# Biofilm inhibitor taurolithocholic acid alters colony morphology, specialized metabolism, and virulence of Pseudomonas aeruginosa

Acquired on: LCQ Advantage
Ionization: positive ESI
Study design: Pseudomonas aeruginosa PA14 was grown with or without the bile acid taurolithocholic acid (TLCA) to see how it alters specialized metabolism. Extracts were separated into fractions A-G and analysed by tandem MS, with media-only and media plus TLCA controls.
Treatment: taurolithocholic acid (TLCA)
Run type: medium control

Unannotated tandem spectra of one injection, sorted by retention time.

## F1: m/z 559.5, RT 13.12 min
x 219.9, ab 26
x 221.4, ab 6
x 242.4, ab 90
x 252.8, ab 14
x 260.7, ab 83
x 264.7, ab 22
x 265.3, ab 46
x 309.4, ab 100
x 310.5, ab 6
x 323.9, ab 36
x 360.0, ab 13
x 361.0, ab 12
x 409.5, ab 35
x 463.3, ab 22
x 467.3, ab 21
x 477.4, ab 15
x 479.8, ab 76
x 498.8, ab 9
x 500.9, ab 24
x 506.0, ab 83
x 540.8, ab 7
x 541.6, ab 32

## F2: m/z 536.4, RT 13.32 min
x 190.9, ab 49
x 202.3, ab 100
x 227.7, ab 40
x 237.7, ab 67
x 259.7, ab 38
x 272.0, ab 80
x 275.0, ab 70
x 278.8, ab 58
x 280.3, ab 39
x 303.6, ab 38
x 318.5, ab 60
x 351.1, ab 47
x 358.0, ab 75
x 365.3, ab 50
x 393.6, ab 43
x 397.3, ab 79
x 424.6, ab 40
x 475.9, ab 67
x 490.8, ab 48
x 500.9, ab 38
x 524.6, ab 38
x 529.9, ab 38

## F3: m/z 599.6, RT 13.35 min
x 264.6, ab 63
x 309.3, ab 18
x 314.2, ab 100
x 331.3, ab 61
x 348.8, ab 27
x 453.0, ab 27
x 540.9, ab 5
x 581.1, ab 15

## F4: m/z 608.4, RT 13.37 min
x 274.0, ab 91
x 353.5, ab 38
x 413.3, ab 19
x 450.9, ab 32
x 472.8, ab 55
x 492.7, ab 23
x 496.2, ab 32
x 498.6, ab 11
x 529.6, ab 4
x 533.8, ab 25
x 538.6, ab 97
x 573.9, ab 23
x 575.9, ab 19
x 591.3, ab 100
x 608.2, ab 92

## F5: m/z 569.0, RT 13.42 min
x 220.7, ab 82
x 241.9, ab 47
x 274.8, ab 44
x 292.6, ab 100
x 304.8, ab 70
x 310.9, ab 69
x 314.7, ab 74
x 386.5, ab 92
x 389.1, ab 39
x 399.2, ab 65
x 404.0, ab 46
x 417.7, ab 43
x 419.9, ab 55
x 431.5, ab 44
x 459.8, ab 76
x 467.8, ab 62
x 486.3, ab 49
x 489.0, ab 67
x 507.5, ab 88
x 535.7, ab 48
x 561.1, ab 44
x 569.1, ab 72

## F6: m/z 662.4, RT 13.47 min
x 285.7, ab 47
x 290.2, ab 45
x 293.0, ab 18
x 317.5, ab 43
x 361.7, ab 20
x 396.7, ab 15
x 409.0, ab 9
x 422.0, ab 12
x 426.3, ab 25
x 477.8, ab 25
x 481.4, ab 23
x 508.3, ab 26
x 523.4, ab 7
x 560.6, ab 39
x 583.5, ab 53
x 611.6, ab 32
x 634.4, ab 10
x 654.2, ab 29
x 656.9, ab 5
x 660.5, ab 11
x 662.4, ab 100

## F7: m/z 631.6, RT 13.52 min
x 207.5, ab 43
x 263.2, ab 5
x 275.7, ab 28
x 281.8, ab 21
x 286.1, ab 73
x 295.0, ab 51
x 329.9, ab 100
x 333.0, ab 3
x 361.5, ab 30
x 369.4, ab 26
x 386.4, ab 21
x 389.9, ab 15
x 415.3, ab 13
x 516.1, ab 18
x 579.2, ab 3
x 585.1, ab 5
x 602.1, ab 5
x 619.9, ab 25
x 631.3, ab 37

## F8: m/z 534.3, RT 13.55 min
x 174.7, ab 30
x 184.0, ab 67
x 220.6, ab 13
x 253.6, ab 30
x 254.6, ab 18
x 256.8, ab 9
x 296.8, ab 12
x 309.3, ab 9
x 312.3, ab 9
x 321.6, ab 23
x 328.4, ab 25
x 333.2, ab 18
x 373.9, ab 10
x 397.0, ab 25
x 473.1, ab 6
x 484.9, ab 7
x 487.8, ab 6
x 495.0, ab 30
x 503.1, ab 23
x 515.6, ab 100
x 517.1, ab 14
x 525.9, ab 9

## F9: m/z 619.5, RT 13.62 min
x 232.8, ab 11
x 243.8, ab 21
x 298.5, ab 19
x 353.3, ab 21
x 384.9, ab 28
x 424.6, ab 51
x 426.5, ab 8
x 430.0, ab 17
x 435.5, ab 14
x 500.4, ab 100
x 546.8, ab 31
x 583.0, ab 12
x 610.2, ab 74

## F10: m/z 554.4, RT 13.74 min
x 190.9, ab 21
x 226.9, ab 11
x 233.5, ab 58
x 285.0, ab 32
x 286.3, ab 23
x 295.3, ab 48
x 315.0, ab 7
x 323.1, ab 81
x 342.9, ab 19
x 422.0, ab 55
x 432.9, ab 35
x 465.0, ab 30
x 476.8, ab 100
x 486.5, ab 5
x 490.9, ab 19
x 493.1, ab 37
x 518.1, ab 38
x 535.9, ab 35

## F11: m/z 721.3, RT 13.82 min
x 227.6, ab 40
x 234.9, ab 70
x 248.6, ab 29
x 265.5, ab 55
x 278.7, ab 25
x 293.7, ab 29
x 380.8, ab 100
x 442.5, ab 31
x 453.0, ab 24
x 455.1, ab 23
x 490.1, ab 21
x 523.6, ab 23
x 550.2, ab 31
x 551.2, ab 45
x 557.7, ab 58
x 617.9, ab 21
x 629.5, ab 24
x 647.3, ab 66
x 668.2, ab 21
x 677.3, ab 35
x 694.8, ab 38
x 704.5, ab 66

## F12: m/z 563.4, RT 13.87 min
x 196.8, ab 100
x 219.1, ab 12
x 237.0, ab 42
x 264.9, ab 68
x 277.0, ab 20
x 294.5, ab 10
x 305.1, ab 38
x 311.6, ab 17
x 313.6, ab 12
x 345.1, ab 16
x 345.8, ab 16
x 379.0, ab 22
x 396.6, ab 9
x 438.2, ab 14
x 446.9, ab 21
x 476.1, ab 76
x 490.3, ab 21
x 534.4, ab 18
x 540.3, ab 4
x 543.7, ab 70
x 545.0, ab 16
x 552.9, ab 11

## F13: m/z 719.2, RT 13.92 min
x 252.8, ab 33
x 279.0, ab 34
x 305.4, ab 14
x 311.9, ab 67
x 326.4, ab 71
x 354.6, ab 60
x 392.1, ab 8
x 442.2, ab 9
x 500.5, ab 36
x 532.2, ab 68
x 563.9, ab 26
x 567.7, ab 45
x 608.0, ab 74
x 628.1, ab 5
x 637.0, ab 22
x 668.4, ab 95
x 672.0, ab 34
x 703.2, ab 100
x 719.6, ab 68

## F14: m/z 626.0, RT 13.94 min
x 281.4, ab 100
x 296.1, ab 50
x 408.1, ab 37
x 423.2, ab 36
x 436.8, ab 68
x 455.0, ab 25
x 471.0, ab 10
x 471.7, ab 12
x 594.0, ab 26

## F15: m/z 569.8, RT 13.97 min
x 234.7, ab 7
x 279.3, ab 12
x 286.8, ab 61
x 294.8, ab 48
x 305.0, ab 3
x 342.2, ab 18
x 370.1, ab 13
x 371.0, ab 9
x 373.9, ab 21
x 380.9, ab 5
x 406.7, ab 10
x 423.5, ab 15
x 438.1, ab 27
x 458.7, ab 13
x 463.1, ab 100
x 492.0, ab 8
x 494.3, ab 22
x 498.2, ab 39
x 500.0, ab 9
x 506.9, ab 29
x 513.2, ab 28
x 540.7, ab 92

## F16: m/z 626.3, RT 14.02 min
x 301.6, ab 41
x 350.6, ab 55
x 369.9, ab 22
x 410.3, ab 13
x 438.0, ab 32
x 517.4, ab 22
x 527.0, ab 41
x 617.1, ab 100
x 626.0, ab 21

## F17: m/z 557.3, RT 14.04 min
x 242.7, ab 62
x 246.3, ab 33
x 252.0, ab 100
x 261.2, ab 18
x 296.4, ab 32
x 332.8, ab 30
x 336.7, ab 47
x 356.9, ab 43
x 361.1, ab 26
x 372.1, ab 44
x 438.8, ab 26
x 462.8, ab 45
x 472.6, ab 22
x 477.1, ab 38
x 488.9, ab 20
x 525.4, ab 75
x 528.2, ab 27
x 540.1, ab 20
x 545.5, ab 27
x 547.1, ab 50
x 550.6, ab 37
x 551.6, ab 35

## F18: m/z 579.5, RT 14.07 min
x 204.6, ab 48
x 236.1, ab 54
x 257.5, ab 47
x 299.4, ab 48
x 316.9, ab 36
x 323.3, ab 39
x 349.5, ab 32
x 351.1, ab 54
x 352.7, ab 53
x 391.2, ab 66
x 413.6, ab 48
x 430.9, ab 75
x 447.8, ab 41
x 467.7, ab 46
x 469.7, ab 87
x 512.4, ab 33
x 518.1, ab 68
x 521.8, ab 47
x 532.3, ab 34
x 573.7, ab 100
x 575.9, ab 35
x 579.4, ab 33

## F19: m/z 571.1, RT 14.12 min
x 211.4, ab 20
x 224.5, ab 23
x 264.7, ab 16
x 265.5, ab 29
x 279.7, ab 17
x 297.2, ab 27
x 317.9, ab 100
x 369.9, ab 28
x 373.3, ab 71
x 420.9, ab 23
x 454.7, ab 22
x 457.6, ab 21
x 472.2, ab 38
x 475.0, ab 16
x 503.0, ab 19
x 507.1, ab 24
x 515.3, ab 20
x 523.2, ab 17
x 527.2, ab 50
x 552.2, ab 15
x 564.2, ab 32
x 566.6, ab 40

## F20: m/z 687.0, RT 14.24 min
x 249.0, ab 41
x 294.2, ab 32
x 296.8, ab 45
x 303.9, ab 30
x 347.3, ab 100
x 358.6, ab 28
x 359.3, ab 33
x 404.4, ab 98
x 428.3, ab 28
x 441.3, ab 22
x 442.9, ab 26
x 448.2, ab 41
x 461.7, ab 34
x 462.4, ab 32
x 489.8, ab 23
x 491.5, ab 33
x 531.6, ab 22
x 575.5, ab 63
x 628.3, ab 25
x 654.5, ab 44
x 655.3, ab 65
x 664.4, ab 23

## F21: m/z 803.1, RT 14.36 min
x 277.8, ab 54
x 279.3, ab 76
x 322.4, ab 5
x 353.0, ab 28
x 390.1, ab 14
x 413.1, ab 100
x 418.3, ab 10
x 429.5, ab 24
x 470.9, ab 8
x 495.4, ab 16
x 505.7, ab 24
x 564.9, ab 14
x 681.0, ab 37
x 686.4, ab 43
x 728.9, ab 41
x 737.4, ab 18
x 749.0, ab 21
x 759.3, ab 12
x 781.4, ab 26
x 783.0, ab 16
x 796.6, ab 13
x 803.2, ab 39

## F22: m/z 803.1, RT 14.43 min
x 282.8, ab 13
x 300.5, ab 11
x 413.0, ab 100
x 430.4, ab 13
x 518.1, ab 6
x 576.0, ab 3
x 619.7, ab 3
x 623.7, ab 3
x 631.6, ab 9
x 642.8, ab 28
x 653.2, ab 10
x 654.1, ab 3
x 773.2, ab 17
x 785.2, ab 9

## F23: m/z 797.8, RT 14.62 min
x 323.0, ab 6
x 623.5, ab 16
x 634.2, ab 23
x 682.3, ab 100
x 704.9, ab 19
x 705.7, ab 34
x 768.6, ab 11
x 779.3, ab 37
x 797.5, ab 19

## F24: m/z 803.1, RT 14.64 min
x 274.6, ab 24
x 278.9, ab 8
x 413.1, ab 100
x 424.4, ab 6
x 492.4, ab 18
x 531.5, ab 9
x 557.3, ab 4
x 590.7, ab 8
x 597.1, ab 15
x 607.0, ab 8
x 630.0, ab 9
x 638.5, ab 21
x 643.9, ab 12
x 687.5, ab 4
x 690.5, ab 2
x 691.8, ab 4
x 701.8, ab 2
x 710.3, ab 4
x 742.1, ab 6
x 743.0, ab 10
x 803.1, ab 18

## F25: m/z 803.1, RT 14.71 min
x 285.1, ab 7
x 301.0, ab 7
x 351.3, ab 10
x 353.0, ab 16
x 413.1, ab 100
x 426.2, ab 5
x 479.8, ab 5
x 544.3, ab 12
x 563.1, ab 9
x 601.2, ab 31
x 647.2, ab 34
x 705.4, ab 8
x 736.7, ab 68
x 755.9, ab 11
x 758.6, ab 9
x 769.6, ab 12
x 784.3, ab 50

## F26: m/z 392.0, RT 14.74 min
x 112.6, ab 3
x 149.0, ab 100
x 163.1, ab 2
x 166.8, ab 56
x 180.9, ab 3
x 259.8, ab 5
x 260.6, ab 15
x 278.7, ab 70

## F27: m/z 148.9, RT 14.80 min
x 80.9, ab 7
x 84.7, ab 13
x 116.5, ab 100
x 120.9, ab 3
x 121.8, ab 4
x 129.7, ab 4
x 133.8, ab 12
x 134.7, ab 47

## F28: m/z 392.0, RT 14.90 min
x 112.5, ab 4
x 148.9, ab 100
x 149.8, ab 4
x 166.8, ab 54
x 167.9, ab 2
x 180.6, ab 2
x 259.9, ab 4
x 260.6, ab 10
x 278.7, ab 73
x 279.7, ab 3

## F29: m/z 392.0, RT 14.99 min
x 112.7, ab 3
x 149.0, ab 100
x 166.7, ab 39
x 180.6, ab 3
x 259.8, ab 3
x 260.5, ab 13
x 278.7, ab 58

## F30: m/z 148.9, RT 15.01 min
x 84.7, ab 8
x 106.8, ab 4
x 115.9, ab 20
x 116.7, ab 100
x 120.8, ab 4
x 129.7, ab 20
x 134.5, ab 46
x 148.8, ab 18
